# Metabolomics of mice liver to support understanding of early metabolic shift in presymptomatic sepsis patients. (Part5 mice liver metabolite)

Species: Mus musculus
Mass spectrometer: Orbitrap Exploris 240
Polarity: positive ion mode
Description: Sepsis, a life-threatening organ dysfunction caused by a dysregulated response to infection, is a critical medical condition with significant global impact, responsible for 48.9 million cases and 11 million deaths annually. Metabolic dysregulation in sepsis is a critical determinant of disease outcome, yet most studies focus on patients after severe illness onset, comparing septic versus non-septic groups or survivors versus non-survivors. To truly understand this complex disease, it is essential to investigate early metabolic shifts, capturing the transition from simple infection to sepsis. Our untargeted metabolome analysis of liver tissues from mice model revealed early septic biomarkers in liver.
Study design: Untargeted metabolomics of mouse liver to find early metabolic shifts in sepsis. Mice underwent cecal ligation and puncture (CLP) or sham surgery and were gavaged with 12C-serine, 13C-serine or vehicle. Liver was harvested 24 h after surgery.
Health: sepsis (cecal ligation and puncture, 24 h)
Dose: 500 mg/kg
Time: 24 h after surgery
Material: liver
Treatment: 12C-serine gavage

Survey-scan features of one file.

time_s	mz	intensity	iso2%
519	129.055	5.4e5	-
519	101.060	3.0e5	-
519	316.321	2.0e5	-
519	186.149	1.4e5	-
519	233.190	1.3e5	-
519	378.813	1.0e5	-
519	699.265	6.9e4	-
520	444.807	1.1e5	-
520	415.211	7.3e4	-
520	564.359	7.2e4	-
521	332.279	5.2e5	-
521	337.235	4.7e5	-
521	297.243	4.5e5	-
521	279.232	4.1e5	-
521	315.253	3.3e5	-
521	685.436	1.4e5	-
521	557.348	8.2e4	-
521	382.295	4.5e5	-
521	194.115	1.9e5	-
521	181.159	1.8e5	-
521	404.277	1.1e5	-
521	413.266	1.1e5	-
521	151.112	9.7e4	-
521	366.865	9.2e4	-
521	123.055	8.4e4	-
522	163.148	1.0e5	-
522	499.314	9.2e4	-
522	427.267	8.2e4	-
522	183.138	7.9e4	-
522	265.216	6.5e4	-
523	221.190	1.2e5	-
523	253.143	8.6e4	-
524	219.174	3.3e5	-
524	186.185	2.2e5	-
524	681.996	1.2e5	-
524	518.813	7.3e4	-
524	84.044	7.2e4	-
525	343.154	1.6e5	-
525	119.086	9.5e4	-
525	372.892	7.1e4	-
525	212.201	5.8e5	-
525	98.984	3.6e5	-
525	279.204	3.3e5	-
525	177.127	3.2e5	-
525	163.075	2.8e5	-
525	211.109	2.7e5	-
525	470.812	2.4e5	-
525	683.294	1.9e5	-
525	193.122	1.8e5	-
525	155.047	1.7e5	-
525	298.207	1.1e5	-
526	313.274	1.4e5	-
526	123.080	1.2e5	-
526	425.363	1.0e5	-
527	118.979	1.9e5	-
527	177.993	1.8e5	-
527	682.493	9.4e4	-
527	613.169	3.8e5	-
527	846.609	2.5e5	-
527	371.315	2.0e5	-
527	128.071	1.8e5	-
527	269.211	1.6e5	-
527	168.919	1.1e5	-
528	294.920	7.2e5	-
528	503.821	6.9e5	-
528	863.587	6.7e5	-
528	93.628	6.2e5	-
528	868.656	5.4e5	-
528	413.320	5.0e5	-
528	94.180	4.7e5	-
528	503.290	4.3e5	-
528	93.853	4.1e5	-
528	513.244	4.1e5	-
528	474.354	3.8e5	-
528	516.268	3.6e5	-
528	412.335	3.3e5	-
528	457.357	3.2e5	-
528	394.303	2.9e5	-
528	497.272	2.9e5	-
528	145.967	2.0e5	-
528	176.972	1.9e5	-
528	119.959	1.5e5	-
528	153.091	1.5e5	-
529	316.321	6.5e5	-
529	581.232	5.9e5	-
529	203.086	5.5e5	-
529	267.172	5.0e5	-
529	657.427	4.8e5	-
529	603.213	2.2e5	-
529	271.238	2.1e5	-
529	635.152	2.0e5	-
529	136.022	1.7e5	-
529	285.242	1.6e5	-
529	388.254	1.5e5	-
529	127.956	1.4e5	-
529	146.974	1.3e5	-
529	792.589	6.7e5	-
529	548.452	1.6e5	-
529	169.122	1.2e5	-
529	146.081	1.2e5	-
